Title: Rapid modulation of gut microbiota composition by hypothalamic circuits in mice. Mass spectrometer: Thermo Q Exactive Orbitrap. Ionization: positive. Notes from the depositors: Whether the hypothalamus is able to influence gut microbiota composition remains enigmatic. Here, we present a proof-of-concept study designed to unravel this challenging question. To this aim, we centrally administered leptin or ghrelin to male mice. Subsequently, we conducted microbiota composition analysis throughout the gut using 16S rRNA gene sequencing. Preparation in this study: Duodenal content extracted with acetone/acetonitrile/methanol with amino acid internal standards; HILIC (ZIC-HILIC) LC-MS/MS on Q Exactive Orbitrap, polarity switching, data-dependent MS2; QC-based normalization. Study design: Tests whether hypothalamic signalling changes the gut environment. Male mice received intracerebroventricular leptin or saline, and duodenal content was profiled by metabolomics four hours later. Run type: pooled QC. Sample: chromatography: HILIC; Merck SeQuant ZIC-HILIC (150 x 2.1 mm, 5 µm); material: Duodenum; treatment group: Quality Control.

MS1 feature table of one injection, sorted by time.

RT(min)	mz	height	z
31.10	82.053	7.8e4	-
31.10	149.071	2.1e4	-
31.26	67.042	2.4e5	-
31.32	114.063	5.3e4	-
31.37	88.039	9.5e5	-
31.37	67.042	2.7e5	1
31.37	83.040	1.8e5	-
31.37	81.042	9.2e4	-
31.43	82.048	7.1e5	-
31.43	137.046	5.8e5	-
31.43	84.058	4.6e5	-
31.43	96.064	4.3e5	-
31.43	83.063	4.1e5	-
31.43	60.081	2.5e5	-
31.43	175.108	2.1e4	-
31.53	60.045	3.2e5	-
31.59	84.044	1.0e5	-
31.59	182.009	2.2e4	-
31.64	74.096	8.1e5	-
31.64	79.990	3.7e5	-
31.64	338.050	2.4e4	-
31.64	207.159	2.2e4	-
31.64	132.107	2.1e4	-
31.64	101.035	2.0e4	-
31.64	144.988	2.0e4	-
31.75	114.070	4.1e4	-
31.81	146.980	1.1e6	-
31.81	108.068	6.2e5	-
31.81	88.076	5.2e5	-
31.81	391.283	2.0e4	-
31.86	74.096	8.2e5	-
31.86	137.046	6.0e5	-
31.86	72.081	4.7e5	-
31.86	76.039	3.1e5	-
31.86	60.081	2.9e5	-
31.86	61.040	1.8e5	-
31.86	110.060	3.6e4	-
31.86	127.962	2.4e4	-
31.91	105.042	1.0e6	-
31.91	107.967	5.9e5	-
31.91	96.064	4.4e5	-
31.91	60.045	3.6e5	-
31.91	84.044	8.7e4	-
31.91	114.062	4.1e4	-
31.91	162.076	2.1e4	-
31.97	137.051	2.2e4	-
31.97	210.112	2.1e4	-
31.97	634.539	2.1e4	-
32.13	114.063	3.7e4	-
32.13	110.060	3.3e4	-
32.13	90.094	2.9e4	-
32.18	95.064	5.5e4	-
32.24	82.048	6.9e5	-
32.24	76.039	2.9e5	-
32.24	66.034	1.7e5	-
32.40	74.096	8.0e5	-
32.40	110.060	3.7e4	-
32.51	81.048	5.0e4	-
32.51	95.064	2.2e4	-
32.56	105.042	1.1e6	-
32.56	72.081	5.2e5	-
32.56	83.041	1.5e5	-
32.56	82.053	7.8e4	-
32.56	244.190	2.3e4	-
32.62	88.039	1.0e6	-
32.62	74.096	8.5e5	-
32.62	82.048	7.6e5	-
32.62	79.990	4.2e5	-
32.67	81.026	3.9e4	-
32.78	105.042	6.4e5	-
